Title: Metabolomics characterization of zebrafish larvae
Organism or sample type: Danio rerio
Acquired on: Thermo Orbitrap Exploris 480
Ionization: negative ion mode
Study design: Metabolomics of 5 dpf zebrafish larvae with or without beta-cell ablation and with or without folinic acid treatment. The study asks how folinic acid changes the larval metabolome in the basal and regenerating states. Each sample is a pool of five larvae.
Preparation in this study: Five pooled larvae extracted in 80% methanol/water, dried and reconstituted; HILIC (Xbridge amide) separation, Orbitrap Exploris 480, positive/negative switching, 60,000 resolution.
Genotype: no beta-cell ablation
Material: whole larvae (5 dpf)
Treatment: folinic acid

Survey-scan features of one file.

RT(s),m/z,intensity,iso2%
215,216.024,9.3e4,-
215,315.076,9.1e4,-
215,867.529,8.6e4,-
215,252.105,7.5e4,-
215,514.307,7.5e4,-
215,552.310,7.4e4,-
215,95.014,7.3e4,-
215,581.366,6.9e4,-
215,208.098,6.6e4,-
215,248.096,6.3e4,-
215,157.014,5.9e4,-
215,338.088,5.9e4,-
215,141.019,4.4e5,-
215,256.988,3.0e5,-
215,117.019,2.0e5,-
215,137.892,1.2e5,-
215,236.981,1.1e5,-
215,606.311,7.9e4,-
215,96.922,6.5e4,-
216,92.928,5.2e5,-
216,221.030,2.5e5,-
217,605.300,1.8e5,-
217,374.301,1.2e5,-
217,782.477,1.1e5,-
217,577.289,8.7e4,-
217,224.082,1.0e5,-
217,462.299,7.2e4,-
217,250.996,7.1e4,-
217,371.105,5.7e4,-
218,558.313,6.6e5,-
218,378.077,4.2e5,-
218,94.925,3.5e5,-
218,269.007,3.4e5,39
218,95.025,2.6e5,-
218,293.056,1.8e5,-
218,272.026,1.8e5,-
218,582.333,1.2e5,-
218,255.995,7.6e4,-
218,71.014,7.6e4,-
218,279.039,6.2e4,-
218,223.074,5.7e4,-
219,240.000,3.1e5,-
219,860.499,2.9e5,46
219,526.292,1.1e5,-
219,277.060,9.2e4,-
219,192.023,8.1e4,-
219,182.862,7.7e4,-
219,222.091,6.5e4,-
219,144.923,1.0e5,-
219,295.052,8.4e4,-
220,130.957,3.2e5,-
220,576.286,2.5e5,-
220,464.315,1.8e5,-
220,591.378,1.3e5,-
220,256.013,1.1e5,-
220,100.934,1.0e5,-
220,277.007,7.3e4,-
221,372.304,3.5e5,-
221,542.302,6.9e4,-
221,570.334,6.3e4,-
221,135.895,3.4e5,-
221,132.868,1.9e5,-
222,92.928,4.5e5,-
222,183.007,4.0e5,44
222,85.030,3.9e5,-
222,173.004,3.2e5,-
222,450.299,8.1e4,-
222,179.860,7.2e4,-
223,174.861,1.3e5,-
223,373.308,1.1e5,-
223,562.336,1.1e5,-
223,578.282,7.7e4,-
223,614.378,7.1e4,-
224,182.857,7.2e4,-
224,551.347,6.1e4,-
224,220.070,6.0e4,-
225,544.318,5.2e5,37
225,565.362,4.4e5,-
225,540.331,2.4e5,-
225,93.021,1.3e5,-
225,572.349,1.3e5,-
226,120.032,2.6e5,-
226,568.362,9.7e4,-
226,176.859,9.7e4,-
226,135.043,9.0e4,-
226,582.378,8.1e4,-
226,302.066,5.8e4,-
227,134.865,1.7e5,-
228,554.345,2.8e5,-
228,612.380,1.8e5,-
228,175.001,1.2e5,-
228,217.028,9.4e4,-
228,492.346,7.3e4,-
228,279.004,5.8e4,-
229,328.045,1.1e5,-
229,96.988,5.7e4,-
230,241.030,2.3e5,-
230,193.979,1.2e5,-
230,94.991,1.0e5,-
230,178.859,1.1e5,-
230,588.260,7.1e4,-
230,661.054,5.7e4,-
231,233.030,4.5e5,-
231,358.017,2.6e5,-
231,586.366,1.9e5,31
232,528.286,2.0e5,-
232,70.946,1.7e5,-
232,140.976,1.6e5,-
232,142.973,1.6e5,-
232,195.976,1.4e5,-
232,498.263,1.1e5,-
232,504.309,7.2e4,-
232,197.973,6.8e4,-
232,837.008,6.7e4,-
232,506.325,6.7e5,-
232,80.975,3.5e5,-
232,82.972,2.0e5,-
232,72.943,1.7e5,-
232,659.057,1.2e5,-
232,153.004,7.0e4,-
233,158.939,2.5e5,-
233,286.003,1.6e5,-
234,492.309,8.0e4,-
234,498.990,7.5e4,-
234,136.863,6.4e4,-
234,163.040,5.9e4,-
234,180.860,1.5e5,-
234,176.028,8.5e4,-
234,87.973,7.9e4,-
234,118.016,7.0e4,-
234,112.015,6.8e4,-
234,291.018,6.5e4,-
235,124.991,6.1e5,-
235,208.935,1.9e5,-
235,343.072,1.6e5,-
235,640.411,1.2e5,-
235,241.012,7.2e4,-
235,355.091,6.6e4,-
235,812.500,6.1e4,-
235,534.356,5.8e4,-
235,538.268,5.7e4,-
236,332.045,6.3e5,-
236,494.325,4.6e5,-
236,466.294,3.9e5,-
236,85.029,3.3e5,-
236,516.323,3.1e5,36
236,476.278,2.0e5,-
236,221.081,1.6e5,-
236,257.025,1.5e5,-
236,194.906,1.4e5,-
236,300.040,1.3e5,-
236,516.286,1.2e5,-
236,243.028,1.2e5,-
236,838.513,1.1e5,-
236,210.932,9.0e4,-
236,177.023,8.6e4,-
236,502.271,8.5e4,-
236,291.065,7.7e4,-
236,254.045,7.6e4,-
236,212.065,7.0e4,-
236,193.035,6.7e4,-
236,863.516,6.6e4,-
236,508.341,3.9e5,-
236,116.024,1.7e5,-
236,329.055,1.4e5,-
236,177.860,1.1e5,-
236,167.035,1.1e5,-
236,314.066,1.0e5,-
236,259.057,9.5e4,-
236,461.114,9.1e4,-
236,224.999,8.2e4,-
236,100.934,7.0e4,-
236,220.971,6.7e4,-
237,223.001,2.3e5,-
237,183.056,1.2e5,-
237,115.004,1.2e5,-
237,302.034,7.9e4,-
237,144.923,7.9e4,-
238,152.002,5.9e5,-
238,356.099,4.5e5,-
238,441.081,3.2e5,30
238,153.086,3.2e5,-
238,377.084,2.4e5,-
238,260.051,2.2e5,-
238,210.044,2.2e5,-
238,180.067,1.6e5,-
238,210.077,1.6e5,-
238,237.017,1.3e5,-
238,617.273,1.1e5,-
238,182.004,8.3e4,-
238,205.035,7.8e4,-
238,152.047,7.8e4,-
238,145.014,7.6e4,-
238,182.023,7.0e4,-
238,258.054,5.9e5,-
238,278.090,5.6e5,-
238,255.028,4.7e5,-
238,487.306,4.7e5,30
238,116.929,4.6e5,-
238,273.128,3.5e5,-
238,137.036,2.5e5,-
238,277.096,2.3e5,-
238,199.011,2.2e5,-
238,232.048,1.9e5,-
238,192.067,1.9e5,-
238,112.999,1.7e5,-
238,87.020,1.3e5,-
238,251.081,1.2e5,-
238,352.013,9.6e4,-
238,111.020,9.1e4,-
238,208.061,8.6e4,-
238,190.039,7.8e4,-
238,470.130,7.7e4,-
238,269.060,6.3e4,-
239,85.030,3.1e5,-
239,95.025,2.5e5,-
239,138.067,1.7e5,-
239,373.078,1.5e5,-
239,178.087,8.6e4,-
239,475.172,7.1e4,-
239,505.182,6.4e4,-
239,237.055,5.9e4,-
239,244.985,5.8e4,-
239,438.104,5.8e4,-
240,381.251,7.9e4,-
241,153.869,1.4e5,-
241,158.082,6.6e4,-
241,341.051,6.1e4,-
242,186.114,4.0e5,-
242,154.026,3.8e5,-
242,894.548,2.3e5,-
242,106.041,1.7e5,-
242,280.036,8.4e4,-
242,166.103,6.0e5,-
243,79.030,4.7e5,-
243,95.025,2.8e5,-
243,115.040,1.8e5,-
243,165.099,8.9e4,-
243,102.957,5.9e4,-
244,438.299,8.8e4,-
244,162.023,2.2e5,-
244,117.046,1.8e5,-
244,895.558,9.9e4,-
244,103.015,9.7e4,-
244,273.146,6.9e4,-
245,117.028,6.1e5,-
245,166.051,2.8e5,-
245,141.020,2.1e5,-
245,183.016,1.4e5,-
245,155.866,9.8e4,-
245,168.037,9.4e4,-
246,893.544,4.0e5,-
246,896.544,1.6e5,-
249,193.086,3.3e5,-
249,85.030,2.6e5,-
249,194.049,1.8e5,-
249,277.086,1.1e5,-
249,239.060,7.4e4,-
249,398.062,7.1e4,-
249,497.334,6.5e4,-
249,784.492,5.9e4,-
249,131.010,6.5e4,-
250,101.024,2.6e5,-
251,88.004,4.7e5,-
251,141.019,1.3e5,-
251,159.030,1.3e5,-
251,869.544,8.1e4,-
251,313.079,8.0e4,-
252,242.123,1.4e5,-
252,494.335,1.3e5,-
252,187.072,5.9e4,-
253,116.929,4.8e5,-
254,85.030,2.4e5,-
254,165.041,2.3e5,-
255,171.030,9.7e4,-
255,103.015,8.2e4,-
255,128.010,6.7e4,-
257,103.015,1.1e5,-
258,201.113,3.3e5,-
258,219.051,2.3e5,-
259,128.010,1.6e5,-
259,115.015,1.2e5,-
259,119.035,1.2e5,-
259,244.046,1.0e5,-
261,260.041,6.5e4,-
261,201.027,3.1e5,-
261,158.021,1.4e5,-
261,420.080,6.4e4,-
262,79.030,4.8e5,-
262,105.038,1.0e5,-
262,575.174,8.6e4,-
263,243.034,2.4e5,-
263,201.040,2.2e5,-
263,141.020,1.4e5,-
263,103.015,1.2e5,-
263,187.061,6.2e4,-
264,235.060,5.1e5,-
264,281.249,3.5e5,-
264,297.059,3.3e5,-
264,332.058,3.1e5,-
264,362.072,2.7e5,-
264,187.024,2.4e5,-
264,352.043,2.2e5,-
264,635.195,2.0e5,-
264,470.137,1.8e5,-
264,191.108,1.5e5,-
264,259.112,1.2e5,-
264,91.004,8.2e4,-
264,294.050,7.2e4,-
264,551.137,6.8e4,-
264,247.046,6.2e4,-
264,302.051,6.2e4,-
264,354.040,5.9e4,-
265,253.217,5.7e4,-
266,128.010,9.8e4,-
266,120.020,6.7e4,-
266,236.069,2.5e5,-
266,420.098,2.2e5,-
266,373.078,1.2e5,-
266,80.002,1.1e5,-
266,357.080,1.1e5,-
266,146.025,1.1e5,-
266,234.043,9.4e4,-
266,121.016,7.7e4,-
266,292.022,6.6e4,-
266,202.091,6.4e4,-
266,438.090,6.0e4,-
266,643.089,5.9e4,-
267,88.004,4.3e5,-
267,109.986,9.7e4,-
267,394.010,7.0e4,-
268,79.030,4.5e5,-
268,73.522,1.3e5,-
268,204.942,7.4e4,-
268,426.090,5.7e4,-
268,528.149,1.2e5,-
268,161.936,9.9e4,-
269,188.952,7.0e4,-
270,159.939,1.9e5,-
270,376.087,7.2e4,-
270,178.037,7.0e4,-
271,99.009,5.1e5,-
271,611.158,1.0e5,-
271,862.560,8.7e4,-
271,294.050,8.5e4,-
271,588.170,8.1e4,-
271,174.982,7.3e4,-
272,293.176,1.8e5,-
272,294.113,1.4e5,-
272,819.528,1.2e5,-
272,591.181,7.9e4,-
272,480.120,7.4e4,-
272,129.042,6.7e4,-
272,294.102,2.8e5,-
272,222.063,8.9e4,-
272,282.252,7.5e4,-
272,210.983,7.5e4,-
272,636.198,5.9e4,-
272,256.237,5.9e4,-
273,85.030,2.7e5,-
273,122.025,1.3e5,-
273,206.068,9.2e4,-
273,338.074,6.7e4,-
273,363.076,5.9e4,-
274,99.009,6.5e5,-
274,845.544,4.2e5,-
274,123.902,1.4e5,-
274,564.344,6.2e4,-
274,80.965,6.2e5,-
274,863.563,6.5e4,-
275,234.051,1.1e5,-
276,83.014,6.6e4,-
277,151.040,1.7e5,-
277,197.046,6.2e4,-
277,811.511,6.2e4,-
278,95.025,3.1e5,-
278,145.014,1.2e5,-
278,315.003,8.9e4,-
278,138.988,5.8e4,-
278,88.004,5.0e5,-
278,104.025,4.0e5,-
278,846.548,2.1e5,-
278,760.492,1.1e5,-
278,849.546,9.9e4,-
278,105.017,7.4e4,-
278,110.000,7.1e4,-
278,428.049,6.0e4,-
278,106.986,5.9e4,-
278,287.036,5.7e4,-
279,99.009,6.2e5,-
279,189.034,2.1e5,-
279,112.972,6.3e4,-
280,111.009,2.9e5,-
280,303.003,2.7e5,-
280,196.045,2.0e5,-
280,82.961,5.7e4,-
281,103.015,1.3e5,-
281,202.091,5.9e4,-
281,174.013,5.9e4,-
282,208.986,1.9e5,-
